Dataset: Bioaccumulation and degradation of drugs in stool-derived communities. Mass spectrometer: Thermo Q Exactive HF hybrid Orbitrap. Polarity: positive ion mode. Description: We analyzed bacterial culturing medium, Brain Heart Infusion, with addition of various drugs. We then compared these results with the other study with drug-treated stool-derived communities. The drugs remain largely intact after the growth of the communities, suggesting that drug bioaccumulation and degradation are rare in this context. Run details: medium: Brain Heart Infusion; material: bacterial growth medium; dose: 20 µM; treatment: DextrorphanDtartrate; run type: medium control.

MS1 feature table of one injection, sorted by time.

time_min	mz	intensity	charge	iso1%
2.72	296.1241	8.1e5	-	-
2.72	506.2338	7.0e5	-	-
2.72	415.2189	6.9e5	-	-
2.72	212.1030	6.4e5	-	-
2.72	272.1241	6.0e5	-	-
2.72	606.2973	5.6e5	-	-
2.72	404.2138	5.6e5	-	-
2.72	260.1242	5.0e5	-	-
2.72	393.1780	4.9e5	-	-
2.72	277.1589	4.4e5	-	-
2.72	775.3973	3.9e5	-	-
2.72	451.2652	3.8e5	-	-
2.72	384.1757	3.8e5	-	-
2.72	143.0816	3.3e5	-	-
2.72	259.1407	3.2e5	-	-
2.72	257.1607	4.5e6	1	12
2.72	244.0937	4.3e6	-	-
2.72	422.2133	1.6e6	-	-
2.72	95.0607	1.5e6	-	-
2.72	381.1868	1.4e6	-	-
2.72	337.1604	1.3e6	-	-
2.72	545.2357	9.9e5	-	-
2.72	513.3393	7.7e5	-	-
2.72	835.4172	7.1e5	-	-
2.72	158.1175	6.4e5	-	-
2.72	297.1080	6.3e5	-	-
2.72	409.2191	6.2e5	-	-
2.72	421.2557	5.7e5	-	-
2.72	152.0567	5.6e5	-	-
2.72	609.2278	5.2e5	-	-
2.72	438.2351	5.1e5	-	-
2.72	382.1605	3.8e5	-	-
2.72	586.3199	3.4e5	-	-
2.73	265.1216	4.5e6	-	-
2.73	813.4352	4.5e6	1	44
2.73	244.6469	2.3e6	2	34
2.73	528.2659	1.9e6	1	33
2.73	571.3086	1.8e6	1	32
2.73	662.3256	1.5e6	1	29
2.73	301.1505	1.5e6	1	19
2.73	134.0812	1.4e6	-	-
2.73	359.1924	1.0e6	-	-
2.73	413.2026	5.8e5	-	-
2.73	274.1519	4.9e5	-	-
2.74	430.2295	3.7e6	1	20
2.74	390.1869	3.0e6	1	17
2.74	488.2877	1.6e6	1	26
2.74	458.2242	1.2e6	-	-
2.74	868.4044	9.9e5	1	55
2.74	516.2667	7.5e5	-	-
2.74	284.1967	7.5e5	-	-
2.74	282.1811	6.6e5	-	-
2.74	338.1351	5.9e5	-	-
2.74	387.1510	5.8e5	-	-
2.74	280.1674	4.7e5	-	-
2.74	472.2042	4.2e5	-	-
2.74	357.1768	3.2e6	1	15
2.74	91.5521	2.1e6	-	-
2.74	110.0715	1.8e6	-	-
2.74	212.1757	1.7e6	-	-
2.74	91.5539	1.5e6	-	-
2.74	251.1502	1.4e6	-	-
2.74	450.2557	1.3e6	-	-
2.74	416.2866	1.2e6	1	29
2.74	559.3274	1.2e6	-	-
2.74	515.2823	7.3e5	-	-
2.74	354.0787	5.4e5	-	-
2.74	234.1237	5.4e5	-	-
2.74	567.2755	5.2e5	-	-
2.74	224.1127	4.9e5	-	-
2.74	269.1243	4.8e5	-	-
2.74	638.4236	4.6e5	-	-
2.74	91.8030	4.3e5	-	-
2.75	310.1397	3.1e6	-	-
2.75	595.3200	1.8e6	1	28
2.75	157.0972	1.5e6	-	-
2.75	275.1350	1.4e6	-	-
2.75	478.2301	1.4e6	-	-
2.75	129.1023	1.3e6	-	-
2.75	316.1505	1.2e6	-	-
2.75	328.1977	1.1e6	-	-
2.75	218.1137	9.0e5	-	-
2.75	64.7018	8.7e5	-	-
2.75	322.1431	8.3e5	-	-
2.75	284.1219	8.0e5	-	-
2.75	393.2498	7.2e5	-	-
2.75	386.2032	7.1e5	-	-
2.75	474.3288	6.7e5	-	-
2.75	496.7612	6.6e5	-	-
2.75	227.1390	6.0e5	-	-
2.75	295.2493	5.7e5	-	-
2.75	223.1552	5.6e5	-	-
2.75	458.3089	5.3e5	-	-
2.75	288.1664	4.9e5	-	-
2.75	476.2616	4.9e5	-	-
2.75	64.7029	4.5e5	-	-
2.75	302.1456	4.4e5	-	-
2.75	388.1951	4.4e5	-	-
2.75	240.1707	4.2e5	-	-
2.75	654.8616	4.0e5	2	117
2.75	490.2507	4.0e5	-	-
2.75	447.2084	4.0e5	-	-
2.75	145.5787	3.6e5	-	-
2.75	155.0927	3.5e5	-	-
2.76	573.3144	2.6e6	1	24
2.76	231.1106	1.9e6	-	-
2.76	263.1140	1.5e6	-	-
2.76	120.0809	1.3e6	-	-
2.76	361.2082	1.1e6	-	-
2.76	562.2724	1.0e6	-	-
2.76	659.3359	1.0e6	-	-
2.76	375.2391	1.0e6	-	-
2.76	543.2771	9.9e5	1	35
2.76	360.2686	8.0e5	-	-
2.76	438.2536	7.8e5	-	-
2.76	430.3023	7.0e5	-	-
2.76	193.1315	6.4e5	-	-
2.76	279.1453	6.3e5	-	-
2.76	242.1247	5.6e5	-	-
2.76	182.9851	5.4e5	-	-
2.76	265.1297	5.1e5	-	-
2.76	661.2867	4.8e5	-	-
2.76	363.1871	4.6e5	-	-
2.76	674.2992	4.4e5	-	-
2.76	326.1344	4.1e5	-	-
2.76	601.3185	3.5e5	-	-
2.76	334.1607	4.0e6	1	16
2.76	336.2281	3.8e6	1	17
2.76	142.0975	3.6e6	-	-
2.76	345.2497	2.7e6	1	15
2.76	360.1500	2.1e6	-	-
2.76	422.2494	1.8e6	-	-
2.76	357.2496	1.7e6	-	-
2.76	557.3656	1.5e6	1	36
2.76	179.1284	1.1e6	-	-
2.76	319.7151	4.8e5	-	-
2.76	404.7553	4.0e5	-	-
2.76	371.1925	3.7e5	-	-
2.77	465.1652	4.1e6	-	-
2.77	374.6886	3.2e6	-	-
2.77	375.1878	2.7e6	-	-
2.77	368.2297	2.6e6	-	-
2.77	233.1496	1.7e6	-	-
2.77	357.1881	1.5e6	-	-
2.77	687.3325	1.4e6	2	54
2.77	188.0352	1.3e6	-	-
2.77	304.1614	1.3e6	-	-
2.77	287.1170	1.3e6	-	-
2.77	258.1552	8.6e5	-	-
2.77	170.1652	8.3e5	-	-
2.77	429.7313	4.5e5	-	-
2.77	274.1761	4.2e5	-	-
2.78	149.0267	3.7e6	-	-
2.78	376.1715	2.9e6	1	15
2.78	253.0932	2.5e6	-	-
2.78	231.0975	2.4e6	-	-
2.78	364.1614	2.2e6	-	-
2.78	383.2038	2.0e6	-	-
2.78	653.3617	1.7e6	-	-
2.78	722.3172	1.2e6	1	48
2.78	432.2079	9.2e5	-	-
2.78	303.1454	9.1e5	-	-
2.78	180.0866	9.0e5	-	-
2.78	499.2582	8.0e5	-	-
2.78	334.1439	7.8e5	-	-
2.78	327.1662	7.1e5	-	-
2.78	385.2558	6.9e5	-	-
2.78	718.3613	6.5e5	-	-
2.78	167.0527	6.1e5	-	-
2.78	409.1822	5.1e5	-	-
2.78	253.1294	5.0e5	-	-
2.78	368.1457	4.2e5	-	-
2.78	365.2181	3.9e5	-	-
2.78	228.6628	3.5e5	-	-
2.78	230.1861	3.8e6	-	-
2.78	340.1978	3.5e6	1	17
2.78	274.0918	2.0e6	-	-
2.78	328.6935	1.5e6	2	34
2.78	361.1978	1.4e6	-	-
2.78	487.2165	1.3e6	-	-
2.78	502.2508	1.3e6	-	-
2.78	345.1768	1.3e6	-	-
2.78	693.2492	9.0e5	-	-
2.78	241.1296	4.5e5	-	-
2.79	656.3804	2.7e6	1	32
2.79	519.2288	2.6e6	1	24
2.79	263.1062	2.5e6	-	-
2.79	265.0848	1.2e6	-	-
2.79	333.1656	8.6e5	-	-
2.79	523.2262	6.8e5	-	-
2.79	502.3231	5.3e5	-	-
2.79	430.2772	4.7e5	-	-
2.80	184.0733	3.6e6	-	-
2.80	389.2031	2.7e6	-	-
2.80	545.3081	2.6e6	-	-
2.80	125.0001	2.3e6	-	-
2.80	252.1708	1.8e6	-	-
2.80	650.3682	1.6e6	-	-
2.80	198.1236	1.3e6	-	-
2.80	64.7776	1.2e6	-	-
2.80	423.2598	1.0e6	-	-
2.80	64.7787	8.8e5	-	-
2.80	573.2882	8.3e5	-	-
2.80	316.1632	8.0e5	-	-
2.80	256.9443	7.5e5	-	-
2.80	98.9846	7.1e5	-	-
2.80	467.2617	6.3e5	-	-
2.80	261.1934	6.1e5	-	-
2.80	649.8633	6.1e5	-	-
2.80	71.0739	4.8e5	-	-
2.80	437.2505	3.7e6	-	-
2.80	333.1920	3.1e6	-	-
2.80	477.2192	2.3e6	-	-
2.80	329.1822	2.0e6	-	-
2.80	259.2753	1.9e6	-	-
2.80	256.9527	1.7e6	-	-
2.80	551.2851	1.5e6	-	-
2.80	292.1500	1.0e6	-	-
2.80	440.2254	9.8e5	-	-
2.80	608.2954	9.0e5	-	-
2.80	780.4971	9.0e5	-	-
2.80	424.2192	7.9e5	-	-
2.80	423.2349	7.7e5	-	-
2.80	433.1926	7.6e5	-	-
2.80	303.1548	7.2e5	-	-
2.80	394.1277	7.2e5	-	-
2.80	408.1976	7.0e5	-	-
2.80	442.2775	6.4e5	-	-
2.80	390.7522	6.2e5	-	-
2.80	213.0159	4.8e5	-	-
2.80	144.0656	4.1e5	-	-
2.80	285.1190	4.1e5	-	-
2.81	109.0689	2.9e6	-	-
2.81	431.2135	1.9e6	-	-
2.81	588.2988	1.9e6	1	22
2.81	325.0429	1.5e6	-	-
2.81	390.1980	1.4e6	-	-
2.81	83.0608	1.3e6	-	-
2.81	227.1027	1.1e6	-	-
2.81	342.0699	1.0e6	-	-
2.81	61.0316	9.2e5	-	-
2.81	531.2774	9.2e5	-	-
2.81	297.1080	8.0e5	-	-
2.81	61.0326	7.5e5	-	-
2.81	239.1391	7.3e5	-	-
2.81	488.3074	6.8e5	-	-
2.81	248.1130	6.6e5	-	-
2.81	72.0511	5.6e5	-	-
2.81	487.2515	4.9e5	-	-
2.81	362.1558	2.5e6	-	-
2.81	319.1401	2.2e6	-	-
2.81	302.1348	2.1e6	-	-
2.81	398.2038	1.3e6	-	-
2.81	274.1395	1.3e6	-	-
2.81	192.0866	1.2e6	-	-
2.81	387.1988	1.2e6	-	-
2.81	248.1242	1.1e6	-	-
2.81	74.0242	9.2e5	-	-
2.81	606.2615	8.9e5	-	-
2.81	245.1261	8.0e5	-	-
2.81	70.0292	7.7e5	-	-
2.81	243.1701	7.2e5	-	-
2.81	598.3921	7.2e5	-	-
2.81	226.1549	7.1e5	-	-
2.81	267.1264	6.9e5	-	-
2.81	72.0499	6.4e5	-	-
2.81	359.1561	6.2e5	-	-
2.81	63.2033	6.0e5	-	-
2.81	136.0618	6.0e5	-	-
2.81	457.2404	6.0e5	-	-
2.82	385.1289	2.6e6	-	-
2.82	453.2456	1.5e6	-	-
2.82	436.2402	1.4e6	-	-
2.82	199.0826	1.3e6	-	-
2.82	162.0761	1.2e6	-	-
2.82	155.0426	9.1e5	-	-
2.82	150.0760	9.0e5	-	-
2.82	65.0485	8.2e5	-	-
2.82	346.1610	8.1e5	-	-
2.82	134.0579	7.6e5	-	-
2.82	239.1503	7.1e5	-	-
2.82	156.0767	6.4e5	-	-
2.82	287.1350	6.4e5	-	-
2.82	391.1822	6.2e5	-	-
2.82	65.0495	5.7e5	-	-
2.82	334.1959	5.7e5	-	-
2.82	241.6578	5.4e5	-	-
2.82	483.2567	5.2e5	-	-
2.82	343.1615	3.7e5	-	-
2.82	67.2897	3.6e5	-	-
2.83	359.2401	3.9e6	1	19
2.83	151.0793	2.7e6	-	-
2.83	283.6503	2.6e6	-	-
2.83	201.0870	2.6e6	-	-
2.83	620.2771	2.3e6	1	28
2.83	428.2865	1.7e6	1	33
2.83	149.0575	1.7e6	-	-
2.83	275.1250	1.6e6	-	-
2.83	343.1726	1.4e6	-	-
2.83	599.8567	1.3e6	-	-
2.83	189.0870	1.1e6	-	-
2.83	393.2243	1.1e6	-	-
2.83	131.0340	8.9e5	-	-
2.83	370.2087	8.6e5	-	-
2.83	660.3203	7.0e5	-	-
2.83	377.2214	6.8e5	-	-
2.83	417.1982	6.8e5	-	-
2.83	509.2723	6.4e5	-	-
2.83	647.3602	5.8e5	-	-
2.83	404.2318	5.0e5	-	-
2.83	256.1656	4.5e5	-	-
2.83	540.2757	3.7e5	-	-
2.83	499.3240	3.4e5	-	-
2.83	389.2505	3.2e6	1	21
2.83	282.1183	2.7e6	1	14
2.83	238.1549	2.6e6	-	-
2.83	678.3205	2.4e6	1	28
2.83	566.2933	2.1e6	1	28
2.83	402.2711	1.3e6	-	-
2.83	373.2558	1.3e6	-	-
2.83	218.1863	1.2e6	-	-
2.83	419.1774	1.1e6	-	-
2.83	289.1509	1.1e6	-	-
2.83	354.2136	1.0e6	-	-
2.83	371.2401	8.1e5	-	-
2.83	186.1238	7.6e5	-	-
2.83	228.1706	6.7e5	-	-
2.83	347.1561	5.8e5	-	-
2.83	202.1228	5.2e5	-	-
2.83	422.2395	4.9e5	-	-
2.83	446.2975	4.5e5	-	-
2.83	374.1559	4.1e5	-	-
2.83	114.0664	3.6e5	-	-
2.83	113.0712	3.3e5	-	-
2.84	159.0764	4.1e6	-	-
2.84	203.1391	4.0e6	-	-
2.84	301.1507	3.5e6	-	-
2.84	364.1534	2.1e6	-	-
2.84	131.1292	2.0e6	-	-
2.84	415.1940	1.7e6	-	-
2.84	379.2087	1.5e6	-	-
2.84	198.0526	1.4e6	-	-
2.84	447.2273	1.3e6	2	56
2.84	408.2339	1.2e6	-	-
2.84	359.1924	1.2e6	-	-
2.84	365.2185	8.5e5	-	-
2.84	460.3128	6.6e5	-	-
2.84	254.1501	6.6e5	-	-
2.84	388.2192	5.2e5	-	-
2.84	352.1977	5.0e5	-	-
2.84	442.3025	4.8e5	-	-
2.84	454.2361	4.6e5	-	-
2.84	610.3321	4.1e5	-	-
2.84	99.3054	3.6e5	-	-
2.85	326.1823	4.3e6	1	15
2.85	454.3025	3.0e6	1	22
2.85	204.0979	2.6e6	-	-
2.85	458.2243	2.4e6	1	19
2.85	227.6548	2.0e6	2	24
2.85	212.1393	1.8e6	-	-
2.85	511.2509	1.5e6	-	-
2.85	213.1709	1.4e6	-	-
2.85	388.2556	1.3e6	-	-
2.85	446.2246	9.7e5	-	-
2.85	312.1665	9.6e5	-	-
2.85	374.2035	6.8e5	-	-
2.85	164.1288	5.9e5	-	-
2.85	189.1233	5.4e5	-	-
2.85	427.2302	5.4e5	-	-
2.85	99.3035	5.4e5	-	-
2.85	458.2972	5.4e5	-	-
2.85	232.1194	4.4e5	-	-
2.85	476.2356	3.8e5	-	-
2.85	272.1243	3.5e5	-	-
2.85	552.2302	4.5e6	1	25
2.85	170.0924	4.4e6	-	-
2.85	290.1347	4.0e6	1	12
2.85	644.3073	3.8e6	1	32
2.85	274.2124	2.9e6	-	-
2.85	341.2183	2.7e6	1	18
2.85	723.3643	2.7e6	3	115
2.85	713.4192	2.4e6	1	36
2.85	315.1661	2.1e6	-	-
2.85	118.0653	1.7e6	-	-
2.85	211.1077	1.6e6	-	-
2.85	343.2341	1.3e6	-	-
2.85	232.1292	9.2e5	-	-
2.85	460.2336	7.4e5	-	-
2.85	372.1877	7.1e5	-	-
2.85	131.3327	6.2e5	-	-
2.85	434.2249	5.8e5	-	-
2.85	157.1337	5.4e5	-	-
2.85	172.1207	4.6e5	-	-
2.85	264.1686	4.4e5	-	-
2.85	268.1656	4.3e5	-	-
2.85	260.1607	4.3e5	-	-
2.85	272.1969	4.1e5	-	-
2.86	334.1609	3.7e6	1	15
2.86	387.1873	1.7e6	-	-
2.86	403.2300	1.6e6	-	-
